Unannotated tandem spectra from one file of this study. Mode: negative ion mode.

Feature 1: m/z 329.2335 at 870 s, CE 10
146.9227  2%
192.9276  2%
260.9915  2%
329.2328  100%

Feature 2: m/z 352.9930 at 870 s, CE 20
146.9381  3%
148.9565  3%
148.9795  2%
172.9914  100%
173.9950  5%
216.9437  3%
218.8683  4%
222.9924  17%
239.9029  4%
271.0280  2%
272.0317  4%
285.0050  9%

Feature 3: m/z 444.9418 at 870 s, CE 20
113.0246  5%
172.9916  100%
173.9952  5%
178.9941  5%
240.9789  33%
308.9504  3%
308.9663  2%

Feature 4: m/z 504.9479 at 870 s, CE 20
145.9310  2%
164.9269  2%
172.9918  100%
173.9943  5%
174.9559  2%
231.9673  3%
232.9142  3%
233.9472  5%
240.9790  2%
368.9719  60%
369.9751  8%

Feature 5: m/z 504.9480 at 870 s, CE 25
164.9273  3%
172.9918  100%
173.9953  5%
174.9561  3%
231.9672  3%
232.9149  2%
233.9463  3%
368.9723  15%

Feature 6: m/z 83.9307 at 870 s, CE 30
55.0185  1%
68.0014  3%
81.0340  1%
83.9306  100%

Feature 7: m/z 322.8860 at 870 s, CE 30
93.0340  7%
102.9330  11%
102.9492  6%
126.9044  22%
144.9588  9%
146.9606  17%
172.9909  100%
173.9943  4%
174.9555  21%
186.9290  9%
212.0020  4%
251.8702  8%
254.9572  4%
264.9354  3%

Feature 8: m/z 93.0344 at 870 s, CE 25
65.0395  2%
93.0343  100%

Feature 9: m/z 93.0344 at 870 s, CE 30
65.0395  5%
93.0343  100%

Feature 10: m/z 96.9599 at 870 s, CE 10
78.9587  2%
96.9598  100%

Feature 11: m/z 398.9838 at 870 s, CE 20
174.9558  3%
194.9241  4%
218.9824  41%
262.9373  4%
263.0085  100%
264.0120  5%
330.8388  4%
330.9957  6%

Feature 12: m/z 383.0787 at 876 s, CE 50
79.9573  13%
93.0345  84%
94.0379  4%
99.9256  3%
116.9281  2%
125.8728  3%
172.9912  100%
173.9948  5%
180.8445  2%
186.8556  2%
200.8803  3%
243.0549  14%
271.0496  2%
315.0757  2%

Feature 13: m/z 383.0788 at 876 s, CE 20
172.9911  100%
173.9948  5%
187.8731  2%
268.8678  2%
271.0498  3%
315.0760  6%
383.0790  3%

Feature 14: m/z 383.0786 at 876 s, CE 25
172.9912  100%
173.9949  4%
271.0496  3%
315.0759  7%

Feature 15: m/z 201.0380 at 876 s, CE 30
57.9757  4%
89.0244  100%
121.0293  8%
172.8857  7%

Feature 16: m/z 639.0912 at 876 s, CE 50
79.9575  7%
93.0347  45%
146.9614  3%
172.9914  100%
173.9951  3%
174.9561  10%
224.0717  2%

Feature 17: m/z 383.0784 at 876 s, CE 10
172.9909  77%
173.9942  3%
178.9936  3%
187.8730  4%
230.9500  3%
246.9358  3%
268.8686  2%
304.0036  4%
314.8543  3%
315.0770  2%
336.8560  3%
338.7978  2%
354.0082  2%
383.0790  100%

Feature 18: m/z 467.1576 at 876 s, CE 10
167.0453  100%
168.0488  6%
263.0081  2%
286.9701  2%
330.9951  10%
398.9832  4%
467.1572  8%

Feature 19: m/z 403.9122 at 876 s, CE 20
172.9912  100%
173.9948  5%
208.9531  2%
268.8680  5%
277.9103  3%
336.9464  3%
360.8766  2%

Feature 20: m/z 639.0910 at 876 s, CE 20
172.9914  100%
173.9950  3%
368.9724  2%
434.8719  3%
639.0903  4%

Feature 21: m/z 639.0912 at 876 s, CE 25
172.9914  100%
173.9951  3%
304.9140  4%
434.8721  3%

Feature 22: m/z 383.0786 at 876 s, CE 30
93.0345  4%
172.9912  100%
173.9950  5%
178.9201  3%
178.9489  2%
178.9939  2%
271.0496  5%
315.0758  8%

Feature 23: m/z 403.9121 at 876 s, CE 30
93.0344  7%
145.9305  3%
172.9912  100%
173.9948  5%
200.8807  3%
208.9532  2%
256.9898  2%
268.8675  3%
316.8868  3%

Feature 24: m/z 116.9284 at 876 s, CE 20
71.0501  10%
73.0290  1%
74.0246  2%
99.9256  12%
116.9283  100%

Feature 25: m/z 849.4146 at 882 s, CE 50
74.0258  39%
104.0363  35%
113.0366  36%
127.0522  49%
170.0943  100%
180.0786  41%
198.0892  65%
242.1881  26%
254.1881  29%
255.1106  54%
268.1246  28%
272.1372  27%
326.1476  26%
440.2519  31%

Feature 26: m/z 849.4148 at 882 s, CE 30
104.0362  79%
127.0521  25%
172.9920  20%
198.0891  58%
255.1105  100%
312.1318  29%
326.1474  82%
372.1827  26%
397.1843  30%
440.2519  19%
454.2059  48%
470.2621  32%
511.2269  49%
798.3682  33%

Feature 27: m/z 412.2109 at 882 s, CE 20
182.0583  2%
323.1262  1%
353.1367  6%
412.2102  100%

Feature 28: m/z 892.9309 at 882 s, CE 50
104.0362  35%
113.0365  48%
127.0520  66%
170.0942  54%
172.9921  34%
180.0786  55%
198.0891  100%
226.1026  35%
251.1520  59%
255.1105  79%
268.1243  40%
269.1621  44%
272.1370  37%
326.1475  40%

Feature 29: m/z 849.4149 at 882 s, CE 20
104.0352  10%
112.9857  14%
172.9915  41%
255.1102  14%
326.1467  11%
397.1838  13%
437.1786  12%
454.2054  75%
798.3677  18%
834.4074  100%
834.9091  85%
835.4077  23%
840.4078  22%
849.4132  33%

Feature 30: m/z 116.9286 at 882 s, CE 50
99.9257  100%
100.9257  2%
116.9285  5%

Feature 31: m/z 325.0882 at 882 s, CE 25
59.0136  7%
68.9954  3%
112.9852  19%
129.0917  4%
152.9955  5%
171.1022  3%
183.0997  2%
189.1129  100%
190.1163  7%
193.0843  7%
211.0948  16%
229.1056  4%
231.1011  12%
257.1003  12%

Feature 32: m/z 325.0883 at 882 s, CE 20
59.0135  2%
68.9953  2%
112.9853  19%
152.9955  6%
172.9911  3%
189.1129  100%
190.1162  6%
193.0842  4%
211.0949  32%
212.0979  2%
229.1054  9%
231.1011  15%
257.1004  49%
258.1037  4%

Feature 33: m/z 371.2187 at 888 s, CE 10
235.9259  1%
371.2181  100%

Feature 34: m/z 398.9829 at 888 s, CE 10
194.9232  4%
218.9814  19%
263.0076  69%
264.0108  2%
286.9688  20%
330.8385  7%
330.8987  4%
330.9949  100%
331.9981  6%
398.9821  10%

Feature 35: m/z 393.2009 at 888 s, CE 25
89.0238  1%
291.1324  2%
393.2003  100%

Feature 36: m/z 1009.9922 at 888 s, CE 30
96.0100  15%
115.0523  84%
130.0883  16%
145.0628  77%
181.0990  15%
224.1049  27%
339.1680  57%
402.2153  14%
455.2270  12%
485.2368  33%
523.2885  100%
524.2914  23%
553.2991  82%
554.3015  20%

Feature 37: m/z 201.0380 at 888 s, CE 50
87.0083  2%
89.0242  100%
90.0273  2%
99.9254  3%
121.0292  3%

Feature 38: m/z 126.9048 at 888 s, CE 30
83.9305  1%
126.9047  100%

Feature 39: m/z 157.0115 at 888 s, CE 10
89.0240  100%
157.0113  12%

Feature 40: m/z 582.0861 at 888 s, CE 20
174.9553  6%
242.9428  12%
310.9301  5%
378.9176  3%
406.0528  100%
407.0556  14%
582.0852  3%

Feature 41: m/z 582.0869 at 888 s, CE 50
79.9569  12%
146.9606  8%
174.9556  34%
240.0359  2%
253.0437  26%
254.0474  3%
265.0436  2%
267.0591  5%
308.0860  5%
325.0887  2%
326.0965  100%
327.0999  15%
406.0532  21%
407.0557  3%

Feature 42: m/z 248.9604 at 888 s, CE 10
112.9854  100%
152.9779  22%
154.9735  24%
180.8992  2%
180.9726  7%
248.9599  19%

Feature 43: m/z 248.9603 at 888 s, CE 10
112.9853  100%
113.9883  3%
152.9773  6%
154.9731  5%
180.8991  9%
180.9116  5%
180.9724  10%
248.9597  6%

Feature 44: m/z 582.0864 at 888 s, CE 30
174.9554  17%
242.9427  9%
326.0963  9%
405.0458  3%
406.0530  100%
407.0562  16%

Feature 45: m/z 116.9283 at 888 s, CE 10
99.9256  1%
116.9282  100%

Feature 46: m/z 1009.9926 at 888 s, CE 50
96.0104  33%
113.0733  35%
115.0526  75%
130.0886  100%
180.1037  43%
181.0994  69%
224.1051  30%
224.1414  24%
237.1368  30%
255.1474  35%
256.1466  35%
258.1834  28%
384.2049  53%
402.2154  88%

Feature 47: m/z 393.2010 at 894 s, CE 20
393.2004  100%

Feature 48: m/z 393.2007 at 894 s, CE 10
393.2000  100%

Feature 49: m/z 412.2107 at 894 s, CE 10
353.1365  3%
412.2099  100%

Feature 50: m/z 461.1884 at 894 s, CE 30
393.2005  100%
394.2038  15%
415.1831  5%
425.1378  10%
461.1887  2%

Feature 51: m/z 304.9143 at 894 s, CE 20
146.9612  9%
174.9560  100%
175.9594  3%
304.9138  2%

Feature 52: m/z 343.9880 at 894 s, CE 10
207.9308  2%
254.8839  4%
276.0000  100%
277.0032  11%
297.9818  12%
298.9856  2%

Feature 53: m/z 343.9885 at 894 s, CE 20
196.0440  21%
208.9532  2%
276.0007  100%
277.0043  9%
297.9831  7%

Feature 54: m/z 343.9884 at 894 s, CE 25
145.9308  2%
160.9176  5%
196.0439  78%
197.0469  5%
200.9101  4%
208.9529  5%
233.0795  3%
276.0006  100%
277.0038  11%
297.9819  6%

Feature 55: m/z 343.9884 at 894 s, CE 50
79.9574  3%
180.0125  5%
181.0205  100%
182.0236  6%
196.0439  69%
197.0471  7%

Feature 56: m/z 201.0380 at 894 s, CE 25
89.0243  100%
90.0277  2%
130.0871  2%
172.8857  4%

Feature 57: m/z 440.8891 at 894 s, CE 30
145.9302  4%
146.9606  3%
174.9558  100%
175.9589  3%
237.9231  5%
304.9137  33%

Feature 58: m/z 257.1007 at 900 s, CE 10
172.9909  3%
189.1128  100%
190.1162  8%
239.0896  3%
257.1003  52%

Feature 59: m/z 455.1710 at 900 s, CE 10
409.1649  9%
455.1702  100%

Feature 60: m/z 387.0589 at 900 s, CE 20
146.9608  9%
174.9558  24%
188.9714  3%
213.0441  8%
259.0498  9%
273.0654  100%
274.0688  7%
276.0002  21%
301.0601  17%
319.0707  82%
320.0744  7%
341.0533  17%

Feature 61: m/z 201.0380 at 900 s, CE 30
89.0243  100%
90.0276  2%
130.0869  2%
172.8856  3%

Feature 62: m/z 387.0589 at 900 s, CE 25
146.9609  16%
174.9557  19%
188.9710  3%
196.0431  5%
213.0442  24%
231.0547  7%
259.0498  13%
273.0653  100%
274.0690  8%
276.0002  12%
301.0600  8%
319.0706  24%

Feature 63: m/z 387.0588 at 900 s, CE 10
174.9556  7%
273.0653  5%
276.0001  12%
319.0706  100%
320.0743  8%
341.0527  56%
342.0560  4%
387.0578  24%

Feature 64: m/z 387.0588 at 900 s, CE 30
89.0239  3%
146.9608  36%
174.9558  21%
196.0435  22%
213.0442  96%
214.0476  7%
231.0548  24%
243.0806  3%
259.0496  20%
273.0654  100%
274.0685  8%
276.0001  16%
301.0608  4%
319.0710  8%

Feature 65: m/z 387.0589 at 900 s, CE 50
59.0135  4%
118.9661  8%
129.0914  3%
144.9587  3%
146.9608  33%
160.9761  5%
181.0198  9%
185.0491  3%
196.0433  12%
201.9791  6%
213.0442  100%
214.0476  6%
227.0597  3%
231.0548  19%

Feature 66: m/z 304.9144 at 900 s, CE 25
146.9611  31%
174.9560  100%
175.9593  3%

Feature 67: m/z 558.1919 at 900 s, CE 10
102.9560  1%
112.9848  2%
286.9690  3%
354.9561  2%
421.8394  1%
422.9442  10%
489.8261  6%
558.1906  100%

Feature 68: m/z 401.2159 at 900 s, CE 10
189.1129  4%
383.2048  1%
401.2152  100%

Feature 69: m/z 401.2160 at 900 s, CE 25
59.0138  11%
129.0919  4%
171.1025  5%
189.1130  100%
190.1163  6%
211.0950  8%
271.1162  2%
341.1944  8%
401.2152  12%

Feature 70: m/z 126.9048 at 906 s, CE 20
83.9304  1%
126.9047  100%

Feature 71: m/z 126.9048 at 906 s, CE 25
83.9305  1%
126.9047  100%

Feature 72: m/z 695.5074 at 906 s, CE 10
112.9846  2%
695.5060  100%

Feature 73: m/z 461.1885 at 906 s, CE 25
393.2006  100%
394.2041  15%
415.1830  4%
425.1376  7%
461.1881  3%

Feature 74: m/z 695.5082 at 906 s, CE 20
112.9861  1%
695.5070  100%

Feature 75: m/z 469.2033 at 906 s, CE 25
59.0136  4%
112.9852  3%
152.9955  3%
189.1129  100%
190.1162  6%
211.0947  5%
257.1005  23%
271.1161  5%
341.1941  9%
383.2051  3%
401.2152  78%
402.2185  12%

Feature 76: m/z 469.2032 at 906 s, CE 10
189.1125  5%
257.1002  16%
401.2149  100%
402.2186  13%
469.2031  13%

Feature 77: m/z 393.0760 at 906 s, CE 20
112.9850  6%
152.9952  4%
188.9485  4%
189.1129  87%
190.1158  5%
239.0899  3%
257.1003  100%
258.1037  6%
279.0091  3%
325.0856  5%
347.2079  4%

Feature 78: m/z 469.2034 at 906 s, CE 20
189.1129  29%
257.1005  24%
341.1937  3%
401.2152  100%
402.2187  15%

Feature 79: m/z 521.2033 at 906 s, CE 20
112.9852  20%
113.0237  2%
174.9553  2%
180.9724  6%
231.9663  2%
233.9459  2%
248.9599  19%
304.9141  9%
316.8888  2%
316.9474  6%
384.8746  2%
384.9143  3%
406.8922  2%
521.2021  100%

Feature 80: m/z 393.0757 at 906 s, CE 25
59.0134  4%
89.0241  3%
112.9851  5%
126.9047  3%
152.9953  6%
189.1130  100%
190.1164  6%
257.1006  38%
259.1449  3%
325.0847  3%

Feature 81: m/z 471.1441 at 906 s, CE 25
116.9290  5%
335.1071  2%
391.1336  5%
425.1379  100%
426.1411  19%
435.1230  4%
453.1331  9%
471.1436  35%

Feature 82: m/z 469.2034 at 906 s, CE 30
59.0136  8%
112.9852  2%
129.0917  3%
171.1022  3%
189.1129  100%
190.1162  7%
211.0949  5%
257.1006  9%
271.1165  3%
341.1938  7%
401.2151  23%
402.2196  3%

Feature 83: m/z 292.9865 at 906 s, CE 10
89.0239  16%
112.9850  8%
156.8945  2%
157.0111  100%
158.0144  3%
203.9029  3%
224.9859  3%
224.9982  8%
247.8928  2%
274.9388  3%

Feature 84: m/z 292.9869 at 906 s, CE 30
57.9755  4%
68.9955  2%
89.0244  100%
90.0274  2%
112.9855  8%
156.8949  3%
156.9991  4%
157.0116  18%
180.9119  2%
224.9380  2%

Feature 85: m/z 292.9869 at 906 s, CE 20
57.9755  4%
89.0243  95%
112.9855  16%
156.8950  6%
157.0116  100%
158.0146  3%
162.9485  3%
174.9554  2%
178.9198  2%
180.9119  3%
203.9033  3%
219.8983  4%
224.9381  4%
248.9237  2%

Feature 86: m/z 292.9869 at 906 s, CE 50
57.9755  7%
68.9957  5%
89.0244  100%
90.0274  2%
112.9851  2%
126.9046  3%
128.9000  2%
129.0042  4%
152.9175  9%

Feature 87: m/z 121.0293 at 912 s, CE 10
61.9878  1%
121.0292  100%

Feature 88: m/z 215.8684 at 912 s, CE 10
125.8729  100%
127.8699  3%
215.8684  20%

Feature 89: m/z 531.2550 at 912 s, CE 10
78.9181  10%
394.8901  1%
531.2542  100%

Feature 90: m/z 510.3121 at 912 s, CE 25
57.9754  100%

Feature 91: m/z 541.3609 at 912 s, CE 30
89.0241  100%
90.0274  2%

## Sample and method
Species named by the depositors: Homo sapiens
Title: Recurrent unidentified spectra of human plasma (consensus spectra)
